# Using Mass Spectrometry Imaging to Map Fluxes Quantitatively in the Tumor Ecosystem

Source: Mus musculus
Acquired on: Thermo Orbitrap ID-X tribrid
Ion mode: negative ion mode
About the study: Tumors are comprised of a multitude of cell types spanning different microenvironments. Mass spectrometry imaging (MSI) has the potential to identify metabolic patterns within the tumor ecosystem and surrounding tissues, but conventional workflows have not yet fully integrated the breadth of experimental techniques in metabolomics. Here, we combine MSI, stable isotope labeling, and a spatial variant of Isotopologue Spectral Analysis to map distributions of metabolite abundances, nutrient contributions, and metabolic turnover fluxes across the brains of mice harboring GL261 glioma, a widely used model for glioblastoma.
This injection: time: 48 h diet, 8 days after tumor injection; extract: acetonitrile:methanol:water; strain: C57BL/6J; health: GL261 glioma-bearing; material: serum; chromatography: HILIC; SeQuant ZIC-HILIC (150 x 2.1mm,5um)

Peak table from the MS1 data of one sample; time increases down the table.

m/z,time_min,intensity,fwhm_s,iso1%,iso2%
362.115,3.90,3.8e3,15,-,-
288.007,3.90,3.4e3,15,-,-
428.966,3.90,3.4e3,11,-,-
96.961,3.90,3.2e3,34,-,-
212.929,3.90,2.7e3,17,-,-
155.002,3.93,2.6e4,60,-,-
303.060,3.93,1.9e4,13,21,-
208.986,3.93,9.0e3,63,-,-
155.039,3.93,4.7e3,17,-,-
210.983,3.93,4.3e3,63,-,-
132.871,3.93,3.9e3,13,-,-
305.030,3.93,3.2e3,23,-,-
151.024,3.97,2.2e4,17,-,-
288.005,3.97,5.4e3,21,-,-
109.024,3.97,4.8e3,21,-,-
133.016,3.97,4.4e3,19,-,-
390.119,3.97,3.7e3,11,-,-
318.983,3.97,3.0e3,23,-,-
392.884,3.97,2.7e3,15,-,-
187.003,4.00,9.2e4,15,5,15
92.037,4.00,7.5e3,15,-,-
164.073,4.00,6.0e3,10,-,-
79.958,4.00,4.9e3,27,-,-
88.040,4.00,3.7e3,42,-,-
92.037,4.00,3.6e3,27,-,-
248.057,4.00,2.7e3,23,-,-
311.912,4.00,2.7e3,15,-,-
152.048,4.04,2.8e4,15,-,-
214.024,4.04,1.5e4,21,15,-
152.025,4.04,1.2e4,19,-,-
135.031,4.04,1.1e4,8,-,-
154.045,4.04,6.1e3,12,-,-
125.900,4.07,9.7e4,42,-,-
178.072,4.07,3.4e4,12,-,-
214.022,4.07,3.1e4,15,7,-
241.220,4.07,1.3e4,41,-,-
116.072,4.07,1.0e4,25,-,-
176.093,4.07,5.0e3,10,-,-
131.990,4.07,3.2e3,37,-,-
101.025,4.07,3.1e3,13,-,-
130.090,4.11,4.9e4,12,-,-
185.022,4.11,3.1e4,14,-,-
506.167,4.11,2.0e4,12,33,25
178.074,4.11,1.7e4,15,-,-
420.129,4.11,1.0e4,10,-,-
236.105,4.11,7.9e3,54,-,-
116.072,4.11,7.5e3,14,-,-
130.093,4.11,6.5e3,29,-,-
152.050,4.11,5.6e3,14,-,-
134.074,4.11,4.6e3,10,-,-
127.949,4.11,3.7e3,46,-,-
384.152,4.11,3.5e3,8,-,-
276.059,4.11,3.3e3,14,-,-
274.062,4.11,3.0e3,12,-,-
112.051,4.11,2.7e3,40,-,-
185.024,4.14,1.5e4,18,23,89
268.071,4.14,1.4e4,20,-,-
155.003,4.14,9.7e3,44,-,-
688.212,4.14,8.2e3,8,-,-
190.039,4.14,8.0e3,16,-,-
419.107,4.14,6.3e3,10,-,-
509.177,4.14,4.7e3,10,-,-
110.976,4.14,3.6e3,65,-,-
131.084,4.14,3.0e3,27,-,-
422.127,4.14,2.9e3,8,-,-
327.030,4.14,2.8e3,14,-,-
267.083,4.17,6.5e4,10,17,14
538.165,4.17,1.7e4,10,-,-
272.100,4.17,1.5e4,14,-,-
267.064,4.17,1.3e4,16,-,-
539.169,4.17,1.1e4,12,-,-
270.093,4.17,9.9e3,10,-,-
87.009,4.17,8.9e3,10,-,-
303.062,4.17,7.1e3,12,-,-
173.425,4.17,7.1e3,18,-,-
774.249,4.17,6.4e3,10,-,-
169.835,4.17,6.2e3,35,-,-
470.190,4.17,5.0e3,10,-,-
289.055,4.17,4.2e3,14,-,-
779.265,4.17,4.0e3,8,-,-
190.041,4.17,3.9e3,23,-,-
167.838,4.17,3.7e3,35,-,-
134.023,4.17,3.2e3,10,-,-
192.036,4.17,3.1e3,12,-,-
134.047,4.17,3.0e3,52,-,-
574.142,4.21,4.9e4,12,-,-
535.155,4.21,4.2e4,10,34,28
575.146,4.21,3.5e4,14,-,-
136.892,4.21,2.9e4,52,-,-
540.171,4.21,2.5e4,10,26,-
308.057,4.21,2.2e4,14,-,-
309.061,4.21,1.3e4,16,-,-
579.159,4.21,1.3e4,10,-,-
108.021,4.21,1.3e4,12,-,-
839.213,4.21,1.2e4,10,52,-
325.187,4.21,1.2e4,12,-,-
330.069,4.21,1.1e4,14,-,-
844.230,4.21,1.0e4,10,61,-
135.895,4.21,9.0e3,18,-,-
173.424,4.21,7.4e3,25,-,-
